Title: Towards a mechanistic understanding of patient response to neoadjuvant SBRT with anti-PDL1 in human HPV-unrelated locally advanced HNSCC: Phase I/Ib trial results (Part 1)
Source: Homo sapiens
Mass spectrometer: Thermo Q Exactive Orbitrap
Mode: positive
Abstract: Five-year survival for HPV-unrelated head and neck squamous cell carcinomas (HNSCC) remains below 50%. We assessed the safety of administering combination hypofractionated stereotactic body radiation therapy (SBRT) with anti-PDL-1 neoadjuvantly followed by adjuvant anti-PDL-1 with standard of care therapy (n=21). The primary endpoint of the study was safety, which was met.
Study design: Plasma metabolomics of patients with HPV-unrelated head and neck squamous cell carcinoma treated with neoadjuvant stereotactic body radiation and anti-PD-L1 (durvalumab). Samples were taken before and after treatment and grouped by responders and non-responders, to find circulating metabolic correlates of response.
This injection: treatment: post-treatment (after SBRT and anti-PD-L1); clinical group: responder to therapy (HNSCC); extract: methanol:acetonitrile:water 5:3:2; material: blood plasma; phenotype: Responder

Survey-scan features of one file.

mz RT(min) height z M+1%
176.101 3.26 2.5e4 - -
138.055 3.26 2.2e4 - -
142.050 3.26 2.1e4 - -
100.113 3.26 2.0e4 - -
121.051 3.26 2.0e4 - -
229.119 3.26 2.0e4 - -
87.045 3.26 1.9e4 - -
121.975 3.26 1.8e4 - -
85.053 3.26 1.7e4 - -
76.059 3.26 1.7e4 - -
233.138 3.26 1.7e4 - -
115.076 3.26 1.6e4 - -
89.035 3.26 1.3e4 - -
206.067 3.26 1.2e4 - -
264.090 3.28 2.6e4 - -
97.053 3.28 2.4e4 - -
236.114 3.28 1.8e4 - -
257.114 3.28 1.7e4 - -
297.242 3.28 1.6e4 - -
178.072 3.28 1.4e4 - -
124.059 3.28 2.2e4 - -
215.104 3.28 2.0e4 - -
239.104 3.28 1.4e4 - -
87.081 3.29 1.1e5 - -
203.093 3.29 2.0e4 - -
205.096 3.29 1.6e4 - -
281.052 3.29 1.6e4 - -
196.119 3.29 1.4e4 - -
86.037 3.31 3.0e4 - -
130.098 3.31 1.7e4 - -
139.123 3.31 1.6e4 - -
538.150 3.31 1.3e4 - -
168.065 3.31 1.2e4 - -
638.335 3.31 3.7e4 - -
108.081 3.31 3.4e4 - -
643.291 3.31 3.1e4 - -
127.123 3.31 2.1e4 - -
227.154 3.31 1.9e4 - -
268.263 3.31 1.8e4 - -
206.140 3.31 1.7e4 - -
115.095 3.31 1.5e4 - -
254.247 3.32 1.9e4 - -
281.165 3.32 1.8e4 - -
145.097 3.32 1.4e4 - -
208.957 3.32 1.3e4 - -
111.056 3.33 2.0e5 - -
128.107 3.33 4.1e4 - -
145.049 3.33 2.0e4 - -
114.030 3.33 1.8e4 - -
90.092 3.33 1.8e4 - -
158.081 3.33 1.7e4 - -
151.087 3.33 1.5e4 - -
98.035 3.33 1.5e4 - -
156.113 3.33 1.5e4 - -
98.097 3.33 1.3e4 - -
735.571 3.33 1.8e4 - -
156.065 3.33 1.4e4 - -
269.211 3.34 1.5e4 - -
147.079 3.34 2.9e4 - -
113.060 3.35 4.6e4 - -
143.034 3.35 4.0e4 - -
85.061 3.35 1.5e4 - -
150.077 3.35 1.5e4 - -
109.102 3.35 1.4e4 - -
99.044 3.35 1.4e4 - -
106.053 3.36 2.5e4 - -
84.068 3.36 2.3e4 - -
154.086 3.36 1.9e4 - -
123.069 3.36 1.8e4 - -
203.112 3.36 1.7e4 - -
168.096 3.36 1.6e4 - -
227.982 3.36 1.4e4 - -
151.069 3.36 1.2e4 - -
86.074 3.36 1.6e4 - -
76.059 3.36 1.5e4 - -
86.037 3.37 2.7e4 - -
199.988 3.37 2.6e4 - -
175.061 3.37 1.8e4 - -
129.102 3.37 3.4e4 - -
239.103 3.37 1.5e4 - -
118.040 3.38 1.6e4 - -
73.066 3.38 1.4e4 - -
296.294 3.39 1.6e5 - -
780.550 3.39 1.1e5 - -
809.585 3.39 6.1e4 - -
227.154 3.39 2.4e4 - -
201.096 3.39 1.8e4 - -
97.053 3.40 4.4e4 - -
82.639 3.40 3.8e4 - -
198.107 3.40 3.0e4 - -
230.103 3.40 2.7e4 - -
108.045 3.40 2.6e4 - -
141.959 3.40 1.7e4 - -
84.045 3.40 3.2e5 - -
123.055 3.40 3.0e5 - -
150.066 3.40 1.6e5 - -
103.051 3.40 6.4e4 - -
225.098 3.40 4.5e4 - -
136.074 3.40 4.4e4 - -
141.053 3.40 4.2e4 - -
155.069 3.40 3.2e4 - -
161.078 3.40 2.3e4 - -
85.029 3.40 2.2e4 - -
234.098 3.40 2.1e4 - -
137.987 3.40 1.9e4 - -
126.066 3.41 2.1e5 - -
113.060 3.41 4.4e4 - -
165.983 3.41 4.3e4 - -
167.101 3.41 4.0e4 - -
164.094 3.41 2.8e4 - -
75.101 3.41 2.7e4 - -
224.012 3.41 2.3e4 - -
178.097 3.41 2.3e4 - -
178.990 3.41 2.3e4 - -
464.131 3.41 2.2e4 - -
135.055 3.41 2.2e4 - -
595.156 3.41 2.1e4 - -
297.242 3.41 2.0e4 - -
356.069 3.41 1.8e4 - -
281.247 3.41 1.8e4 - -
206.067 3.41 1.8e4 - -
164.069 3.41 1.6e4 - -
102.068 3.41 1.6e4 - -
205.096 3.41 1.4e4 - -
125.059 3.42 2.5e4 - -
99.092 3.42 2.0e5 - -
808.581 3.42 1.2e5 - -
102.075 3.42 1.2e5 - -
146.117 3.42 6.5e4 - -
119.082 3.42 4.2e4 - -
83.081 3.42 3.9e4 - -
554.175 3.42 3.5e4 - -
416.364 3.42 3.1e4 - -
159.113 3.42 3.0e4 - -
104.071 3.42 2.9e4 - -
223.988 3.42 2.6e4 - -
184.957 3.42 2.6e4 - -
281.164 3.42 2.5e4 - -
83.073 3.42 2.4e4 - -
114.030 3.42 2.2e4 - -
85.048 3.42 2.2e4 - -
150.128 3.42 2.1e4 - -
208.957 3.42 2.1e4 - -
90.092 3.42 2.1e4 - -
170.096 3.42 2.0e4 - -
72.082 3.43 1.1e5 - -
101.108 3.43 5.7e4 - -
310.310 3.43 4.0e4 - -
86.037 3.43 3.4e4 - -
83.041 3.43 2.7e4 - -
124.059 3.43 2.1e4 - -
138.055 3.43 1.8e4 - -
156.065 3.43 1.7e4 - -
82.042 3.43 4.3e4 - -
97.053 3.43 3.5e4 - -
103.087 3.43 3.4e4 - -
181.145 3.43 3.0e4 - -
520.339 3.43 2.8e4 - -
111.044 3.43 1.9e4 - -
157.097 3.43 1.8e4 - -
129.122 3.43 1.8e4 - -
164.105 3.44 1.7e4 - -
176.082 3.46 1.8e4 - -
465.127 3.46 1.4e4 - -
86.037 3.46 3.1e4 - -
84.068 3.46 3.1e4 - -
128.046 3.47 4.8e4 - -
217.104 3.47 3.4e4 - -
810.593 3.47 2.6e4 - -
130.098 3.47 2.4e4 - -
196.156 3.47 1.8e4 - -
76.059 3.47 1.8e4 - -
253.216 3.47 1.7e4 - -
135.092 3.47 1.6e4 - -
298.082 3.47 1.6e4 - -
154.093 3.47 1.4e4 - -
140.118 3.47 1.0e5 - -
73.077 3.47 4.7e4 - -
142.134 3.47 3.1e4 - -
208.083 3.47 1.7e4 - -
154.134 3.48 4.0e4 - -
96.081 3.48 2.0e4 - -
134.045 3.48 1.7e4 - -
142.089 3.48 1.6e4 - -
108.064 3.49 1.8e4 - -
783.571 3.50 1.6e5 - -
139.070 3.50 7.4e4 - -
82.042 3.50 4.6e4 - -
748.584 3.50 3.2e4 - -
322.077 3.50 2.7e4 - -
628.193 3.50 2.5e4 - -
234.098 3.50 2.2e4 - -
281.247 3.50 1.9e4 - -
236.114 3.50 1.7e4 - -
115.050 3.50 3.4e5 - -
137.046 3.50 1.1e5 - -
117.030 3.50 8.2e4 - -
139.061 3.50 7.2e4 - -
211.082 3.50 6.8e4 - -
80.038 3.50 5.9e4 - -
158.092 3.50 5.8e4 - -
122.059 3.50 5.6e4 - -
170.092 3.50 5.3e4 - -
116.058 3.50 5.1e4 - -
170.056 3.50 5.0e4 - -
186.087 3.50 3.8e4 - -
167.056 3.50 3.8e4 - -
158.056 3.50 3.7e4 - -
114.068 3.50 2.9e4 - -
202.072 3.50 2.9e4 - -
130.533 3.50 2.8e4 - -
137.107 3.50 2.7e4 - -
110.522 3.50 2.6e4 - -
127.123 3.50 2.4e4 - -
85.048 3.50 2.2e4 - -
151.087 3.50 1.4e4 - -
113.108 3.51 1.5e5 - -
125.107 3.51 9.9e4 - -
180.124 3.51 4.6e4 - -
239.118 3.51 4.2e4 - -
166.134 3.51 3.6e4 - -
208.957 3.51 2.3e4 - -
595.155 3.51 2.1e4 - -
100.113 3.52 2.5e4 - -
336.325 3.52 2.2e4 - -
213.142 3.52 1.7e4 - -
149.095 3.52 8.1e4 - -
101.061 3.52 5.4e4 - -
97.053 3.52 4.1e4 - -
206.067 3.52 1.9e4 - -
168.077 3.53 1.1e5 - -
180.077 3.53 1.0e5 - -
162.090 3.53 1.0e5 - -
143.930 3.53 1.0e5 - -
155.093 3.53 4.9e4 - -
121.059 3.53 4.3e4 - -
112.095 3.53 4.0e4 - -
225.060 3.53 3.9e4 - -
164.095 3.53 2.9e4 - -
611.166 3.53 2.8e4 - -
127.074 3.53 2.6e4 - -
239.104 3.53 2.2e4 - -
150.077 3.53 2.2e4 - -
256.263 3.53 2.0e4 - -
178.117 3.53 1.9e4 - -
80.050 3.54 2.9e5 - -
159.076 3.54 2.2e5 - -
128.058 3.54 9.0e4 - -
806.567 3.54 8.1e4 1 41
82.042 3.54 5.5e4 - -
110.060 3.54 4.0e4 - -
86.037 3.54 3.6e4 - -
83.037 3.54 3.4e4 - -
96.045 3.54 3.3e4 - -
118.069 3.54 2.9e4 - -
87.045 3.54 2.6e4 - -
106.053 3.54 1.9e4 - -
264.090 3.54 1.6e4 - -
181.084 3.54 1.5e4 - -
585.270 3.55 3.7e5 1 34
758.568 3.55 3.7e5 1 52
125.071 3.55 3.4e5 1 8
786.600 3.55 2.4e5 1 53
782.567 3.55 2.3e5 1 48
369.351 3.55 2.0e5 1 29
82.066 3.55 1.5e5 - -
102.055 3.55 1.4e5 - -
299.139 3.55 1.3e5 - -
584.262 3.55 1.2e5 - -
784.583 3.55 1.2e5 - -
190.109 3.55 7.9e4 - -
114.055 3.55 5.7e4 - -
194.140 3.55 4.3e4 - -
110.084 3.55 4.2e4 - -
82.639 3.55 4.1e4 - -
130.086 3.55 4.1e4 - -
122.097 3.55 3.9e4 - -
126.079 3.55 3.7e4 - -
147.079 3.55 3.4e4 - -
209.103 3.55 3.2e4 - -
85.068 3.55 3.0e4 - -
537.148 3.55 3.0e4 - -
206.140 3.55 2.9e4 - -
144.102 3.55 2.8e4 - -
219.107 3.55 2.6e4 - -
205.017 3.55 2.6e4 - -
199.180 3.55 2.4e4 - -
152.101 3.55 2.3e4 - -
102.068 3.55 2.2e4 - -
243.135 3.55 2.1e4 - -
224.011 3.55 2.0e4 - -
99.044 3.55 2.0e4 - -
142.089 3.55 1.7e4 - -
104.107 3.55 3.1e5 - -
668.176 3.55 3.4e4 - -
229.119 3.55 3.3e4 - -
97.052 3.55 3.1e4 - -
156.113 3.55 2.3e4 - -
228.124 3.55 2.3e4 - -
189.101 3.55 2.3e4 - -
139.988 3.55 2.2e4 - -
148.050 3.55 2.1e4 - -
201.096 3.55 2.1e4 - -
176.082 3.55 2.0e4 - -
201.101 3.55 1.8e4 - -
118.040 3.55 1.7e4 - -
595.155 3.56 2.1e4 - -
88.076 3.57 1.1e5 - -
152.118 3.57 8.2e4 - -
110.522 3.57 3.3e4 - -
197.067 3.57 3.0e4 - -
121.051 3.57 2.5e4 - -
240.232 3.57 2.5e4 - -
109.102 3.57 1.8e4 - -
100.051 3.58 2.8e5 - -
74.048 3.58 1.8e5 - -
100.076 3.58 9.8e4 - -
121.076 3.58 8.6e4 - -
172.071 3.58 7.9e4 - -
133.061 3.58 7.2e4 - -
145.061 3.58 7.0e4 - -
136.022 3.58 6.0e4 - -
113.060 3.58 5.5e4 - -
99.019 3.58 5.3e4 - -
391.284 3.58 4.5e4 - -
89.071 3.58 4.1e4 - -
127.074 3.58 2.6e4 - -
108.081 3.58 2.6e4 - -
217.119 3.58 2.3e4 - -
157.097 3.58 2.3e4 - -
158.154 3.58 1.9e4 - -
203.092 3.58 2.0e4 - -
213.142 3.58 1.8e4 - -
243.099 3.58 1.8e4 - -
86.037 3.59 3.1e4 - -
73.066 3.59 1.9e4 - -
90.056 3.60 3.1e5 - -
70.066 3.60 2.1e5 - -
92.035 3.60 1.2e5 - -
101.108 3.60 7.0e4 - -
114.103 3.60 6.9e4 - -
141.102 3.60 6.4e4 - -
192.124 3.60 5.4e4 - -
130.061 3.60 5.1e4 - -
100.053 3.60 4.7e4 - -
106.050 3.60 3.9e4 - -
86.072 3.60 3.4e4 - -
86.084 3.60 3.2e4 - -
164.118 3.60 3.1e4 - -
173.078 3.60 2.6e4 - -
84.069 3.60 2.4e4 - -
96.081 3.60 2.3e4 - -
109.051 3.60 1.9e4 - -
236.114 3.60 1.9e4 - -
760.584 3.61 3.6e5 1 45
758.568 3.61 3.4e5 1 44
782.567 3.61 2.2e5 1 51
786.599 3.61 2.1e5 1 51
153.113 3.61 2.0e5 - -
155.129 3.61 9.8e4 - -
123.092 3.61 7.6e4 - -
167.129 3.61 7.5e4 - -
806.567 3.61 6.3e4 - -
139.098 3.61 5.9e4 - -
179.129 3.61 5.1e4 - -
169.145 3.61 4.0e4 - -
169.072 3.61 4.0e4 - -
191.129 3.61 2.8e4 - -
145.985 3.61 2.5e4 - -
127.123 3.61 2.4e4 - -
227.154 3.61 2.3e4 - -
151.087 3.61 1.9e4 - -
168.096 3.61 1.6e4 - -
193.072 3.61 8.7e4 - -
232.119 3.61 4.2e4 - -
234.098 3.61 3.0e4 - -
464.130 3.61 2.8e4 - -
175.061 3.61 2.6e4 - -
150.077 3.61 2.5e4 - -
98.035 3.61 2.2e4 - -
89.035 3.61 2.0e4 - -
259.130 3.61 1.9e4 - -
152.101 3.61 1.9e4 - -
164.105 3.61 1.6e4 - -
221.139 3.61 1.6e4 - -
165.090 3.62 6.7e4 - -
463.130 3.62 5.2e4 - -
147.079 3.62 4.4e4 - -
176.101 3.62 3.4e4 - -
143.045 3.62 2.8e4 - -
158.081 3.62 1.8e4 - -
127.087 3.62 1.8e5 - -
139.050 3.62 7.8e4 - -
139.087 3.62 6.3e4 - -
106.053 3.62 2.7e4 - -
156.065 3.62 2.4e4 - -
164.093 3.62 2.3e4 - -
164.082 3.63 1.0e5 - -
93.045 3.63 8.7e4 - -
143.081 3.63 4.4e4 - -
